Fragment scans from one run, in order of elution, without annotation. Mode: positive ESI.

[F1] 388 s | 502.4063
133.086 = 9.1 | 165.093 = 9.6 | 177.166 = 7.8 | 253.152 = 7.8 | 291.235 = 35.9 | 291.275 = 8.3 | 335.263 = 6.3 | 355.251 = 6.3 | 359.205 = 57.3 | 360.207 = 19.2 | 361.210 = 11.9 | 483.328 = 7.8 | 485.351 = 100.0 | 486.352 = 34.8

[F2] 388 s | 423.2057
166.080 = 36.8 | 181.123 = 25.5 | 239.154 = 30.2 | 280.108 = 26.4 | 301.139 = 33.0 | 302.141 = 38.7 | 309.197 = 24.5 | 331.133 = 22.6 | 350.731 = 25.5 | 357.165 = 22.6 | 387.242 = 24.5 | 420.286 = 100.0 | 420.784 = 29.2 | 421.295 = 33.0

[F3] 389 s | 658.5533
133.085 = 17.7 | 163.077 = 15.4 | 177.114 = 9.1 | 221.140 = 8.8 | 223.159 = 10.4 | 337.115 = 9.3 | 365.137 = 100.0 | 366.140 = 13.1 | 453.336 = 10.9 | 459.276 = 13.4 | 621.410 = 8.1 | 641.484 = 42.9 | 642.475 = 13.9 | 656.490 = 32.3

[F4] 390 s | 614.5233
133.086 = 48.8 | 177.114 = 27.6 | 221.136 = 23.5 | 309.188 = 24.7 | 315.286 = 24.1 | 319.225 = 44.7 | 320.217 = 21.2 | 337.105 = 39.4 | 415.250 = 48.8 | 421.347 = 22.4 | 595.449 = 29.4 | 597.456 = 45.9 | 598.455 = 23.5 | 612.468 = 100.0

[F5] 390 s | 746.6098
177.112 = 26.2 | 205.088 = 18.5 | 243.146 = 20.8 | 315.204 = 23.1 | 342.698 = 20.8 | 353.218 = 23.1 | 433.915 = 23.1 | 444.083 = 20.8 | 509.266 = 21.5 | 595.358 = 20.0 | 728.510 = 19.2 | 729.538 = 75.4 | 730.536 = 19.2 | 744.541 = 100.0

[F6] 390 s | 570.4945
133.084 = 26.3 | 177.113 = 23.0 | 181.196 = 17.5 | 221.139 = 17.5 | 243.155 = 19.4 | 371.226 = 53.0 | 372.234 = 16.1 | 465.384 = 18.4 | 542.856 = 16.6 | 551.414 = 32.7 | 552.416 = 17.5 | 553.431 = 100.0 | 554.433 = 46.5 | 568.445 = 32.2

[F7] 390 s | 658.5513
183.208 = 30.1 | 265.158 = 42.1 | 272.265 = 21.8 | 277.181 = 19.6 | 283.174 = 31.6 | 299.163 = 21.8 | 309.185 = 30.8 | 365.133 = 57.9 | 453.343 = 30.1 | 459.290 = 24.1 | 639.470 = 39.8 | 641.489 = 100.0 | 642.492 = 62.4 | 656.494 = 95.5

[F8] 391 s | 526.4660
107.085 = 11.6 | 133.084 = 18.5 | 177.114 = 25.9 | 181.193 = 11.4 | 199.125 = 11.6 | 245.137 = 16.7 | 315.288 = 14.6 | 327.201 = 41.3 | 337.270 = 18.8 | 507.387 = 26.2 | 508.380 = 16.1 | 509.404 = 100.0 | 510.409 = 27.5 | 524.417 = 18.5

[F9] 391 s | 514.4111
133.087 = 23.4 | 408.806 = 23.8 | 414.759 = 29.5 | 483.853 = 15.9 | 505.864 = 100.0 | 506.362 = 46.3 | 506.859 = 16.7 | 506.995 = 22.0 | 507.351 = 18.9 | 508.341 = 32.2 | 508.842 = 18.1 | 512.324 = 29.5 | 512.419 = 22.9 | 512.822 = 27.8

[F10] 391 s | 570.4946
117.091 = 18.8 | 177.109 = 23.1 | 221.137 = 16.2 | 227.235 = 14.8 | 265.163 = 15.2 | 283.179 = 14.1 | 315.290 = 18.4 | 371.232 = 33.2 | 383.244 = 18.8 | 538.333 = 14.1 | 551.413 = 17.3 | 553.430 = 100.0 | 568.442 = 47.7 | 568.848 = 15.2

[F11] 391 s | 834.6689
93.069 = 54.3 | 129.069 = 67.4 | 150.084 = 69.6 | 167.081 = 56.5 | 271.153 = 67.4 | 473.255 = 54.3 | 515.341 = 54.3 | 531.255 = 93.4 | 532.261 = 63.0 | 783.057 = 67.4 | 817.585 = 82.6 | 818.589 = 100.0 | 832.489 = 60.9 | 832.603 = 67.4

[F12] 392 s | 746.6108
117.091 = 28.0 | 121.064 = 22.4 | 133.086 = 26.2 | 177.113 = 26.6 | 271.264 = 17.3 | 315.293 = 19.2 | 483.369 = 59.8 | 484.372 = 38.3 | 535.423 = 16.8 | 547.337 = 18.2 | 729.531 = 100.0 | 730.539 = 58.4 | 732.561 = 16.4 | 744.554 = 48.1

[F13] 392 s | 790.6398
154.988 = 23.9 | 177.111 = 26.6 | 211.139 = 23.9 | 221.126 = 44.0 | 265.166 = 31.2 | 305.169 = 25.7 | 352.237 = 27.5 | 365.134 = 24.8 | 390.268 = 26.6 | 399.243 = 24.8 | 417.266 = 27.5 | 773.564 = 100.0 | 774.567 = 31.2 | 787.533 = 25.7

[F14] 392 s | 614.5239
131.071 = 19.0 | 133.087 = 16.7 | 134.093 = 23.1 | 177.118 = 24.9 | 287.177 = 13.1 | 337.106 = 57.0 | 338.105 = 18.1 | 345.238 = 13.1 | 371.233 = 15.8 | 415.253 = 28.5 | 597.458 = 100.0 | 598.464 = 33.0 | 611.352 = 14.9 | 612.470 = 66.5

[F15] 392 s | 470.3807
133.088 = 16.7 | 221.137 = 14.6 | 232.131 = 12.0 | 362.226 = 18.1 | 370.737 = 22.6 | 373.217 = 20.9 | 461.836 = 100.0 | 462.336 = 82.6 | 462.836 = 16.5 | 464.315 = 56.9 | 464.818 = 19.3 | 468.305 = 27.3 | 468.385 = 11.8 | 468.805 = 19.5

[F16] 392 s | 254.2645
100.084 = 15.5 | 105.034 = 25.3 | 107.086 = 25.9 | 114.092 = 28.2 | 125.096 = 31.6 | 139.111 = 23.0 | 139.148 = 21.8 | 149.131 = 46.0 | 184.171 = 20.1 | 185.181 = 16.1 | 213.077 = 16.1 | 219.210 = 100.0 | 220.232 = 21.8 | 237.220 = 76.4

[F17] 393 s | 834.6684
105.033 = 25.0 | 133.086 = 30.0 | 177.114 = 34.3 | 221.140 = 25.7 | 427.155 = 31.4 | 428.150 = 29.3 | 429.231 = 23.6 | 543.004 = 20.7 | 566.317 = 20.7 | 635.379 = 22.1 | 817.588 = 100.0 | 818.595 = 60.0 | 819.601 = 22.1 | 832.578 = 22.1

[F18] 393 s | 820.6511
133.085 = 31.1 | 175.097 = 26.5 | 177.114 = 51.0 | 221.135 = 33.8 | 227.235 = 20.5 | 257.247 = 26.5 | 271.259 = 23.8 | 301.276 = 30.5 | 353.217 = 21.2 | 619.548 = 18.6 | 803.573 = 100.0 | 804.572 = 51.7 | 817.580 = 48.3 | 818.594 = 40.4

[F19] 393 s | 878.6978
121.066 = 73.3 | 133.088 = 80.0 | 149.102 = 80.0 | 198.029 = 83.4 | 221.141 = 83.4 | 255.126 = 86.7 | 271.260 = 80.0 | 366.163 = 80.0 | 599.804 = 93.4 | 620.771 = 86.7 | 701.674 = 86.7 | 795.552 = 86.7 | 861.618 = 100.0 | 862.610 = 83.4

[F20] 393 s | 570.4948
124.084 = 14.3 | 177.110 = 17.9 | 178.115 = 11.2 | 205.141 = 14.3 | 221.137 = 23.7 | 251.083 = 12.8 | 327.196 = 11.6 | 371.229 = 27.4 | 538.318 = 12.2 | 538.842 = 13.1 | 551.414 = 13.1 | 553.431 = 100.0 | 554.433 = 52.6 | 568.442 = 32.8

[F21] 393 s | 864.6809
108.085 = 51.0 | 113.129 = 53.0 | 219.138 = 53.0 | 231.211 = 51.0 | 253.076 = 53.0 | 309.188 = 77.5 | 315.280 = 51.0 | 461.283 = 61.2 | 555.974 = 51.0 | 635.385 = 51.0 | 776.013 = 55.1 | 847.597 = 71.4 | 861.600 = 100.0 | 862.632 = 81.6

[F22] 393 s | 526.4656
133.088 = 12.8 | 177.111 = 21.8 | 221.140 = 14.8 | 245.138 = 11.4 | 272.267 = 9.0 | 283.176 = 11.5 | 315.284 = 18.2 | 327.202 = 50.4 | 328.201 = 14.2 | 507.380 = 12.8 | 509.406 = 100.0 | 510.408 = 36.4 | 511.414 = 8.6 | 524.414 = 13.3

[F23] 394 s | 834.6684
89.059 = 22.4 | 133.085 = 32.8 | 177.113 = 52.6 | 183.210 = 31.0 | 205.105 = 24.1 | 283.091 = 24.1 | 313.203 = 24.1 | 353.221 = 33.6 | 427.144 = 38.8 | 428.160 = 42.2 | 580.456 = 26.7 | 817.588 = 100.0 | 818.592 = 38.8 | 832.600 = 37.9

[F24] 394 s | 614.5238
133.086 = 31.5 | 177.113 = 14.9 | 221.140 = 17.0 | 271.263 = 6.2 | 309.189 = 6.1 | 310.191 = 5.8 | 337.103 = 24.5 | 353.219 = 7.8 | 415.254 = 21.4 | 509.409 = 6.7 | 582.862 = 7.7 | 597.458 = 100.0 | 598.460 = 37.9 | 612.463 = 11.8

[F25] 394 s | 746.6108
133.085 = 51.5 | 177.109 = 19.6 | 227.128 = 11.6 | 265.169 = 15.2 | 271.267 = 16.7 | 309.186 = 14.1 | 397.238 = 12.0 | 428.153 = 25.4 | 547.337 = 11.2 | 548.320 = 12.0 | 729.538 = 100.0 | 730.540 = 50.7 | 731.538 = 15.2 | 744.541 = 11.2

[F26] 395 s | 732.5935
113.131 = 13.9 | 133.086 = 20.1 | 161.116 = 16.0 | 177.113 = 28.5 | 221.139 = 15.3 | 222.139 = 18.1 | 257.244 = 20.5 | 271.258 = 17.0 | 309.192 = 22.2 | 315.286 = 29.2 | 715.519 = 100.0 | 716.523 = 37.2 | 729.532 = 42.7 | 730.543 = 34.0

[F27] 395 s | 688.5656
133.086 = 52.9 | 177.114 = 20.7 | 213.221 = 14.6 | 221.139 = 27.4 | 257.245 = 22.9 | 271.267 = 14.4 | 309.192 = 16.8 | 315.292 = 16.2 | 503.305 = 15.9 | 671.494 = 100.0 | 672.495 = 43.6 | 673.498 = 20.7 | 685.506 = 33.5 | 686.509 = 20.7

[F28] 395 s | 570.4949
133.086 = 13.2 | 177.112 = 34.8 | 199.127 = 6.5 | 221.136 = 13.8 | 222.142 = 6.5 | 271.263 = 17.4 | 315.289 = 8.3 | 328.201 = 6.1 | 371.229 = 12.9 | 538.335 = 10.6 | 553.433 = 100.0 | 554.435 = 38.8 | 555.438 = 6.5 | 568.446 = 8.0

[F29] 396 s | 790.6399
133.086 = 47.9 | 221.136 = 21.1 | 265.159 = 16.3 | 309.194 = 19.5 | 310.201 = 14.2 | 315.296 = 20.0 | 353.216 = 16.8 | 397.228 = 17.4 | 609.307 = 13.7 | 631.332 = 14.7 | 773.566 = 100.0 | 774.566 = 36.3 | 775.579 = 15.8 | 776.583 = 14.2

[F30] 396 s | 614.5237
105.029 = 14.5 | 127.150 = 13.5 | 133.088 = 18.4 | 177.114 = 20.7 | 221.134 = 19.7 | 265.165 = 13.8 | 271.269 = 15.5 | 337.108 = 32.9 | 415.254 = 19.4 | 416.252 = 17.4 | 593.352 = 15.5 | 597.457 = 100.0 | 598.461 = 52.3 | 612.474 = 12.8

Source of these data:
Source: Homo sapiens
Instrument: maXis
Material: skin swab
Study: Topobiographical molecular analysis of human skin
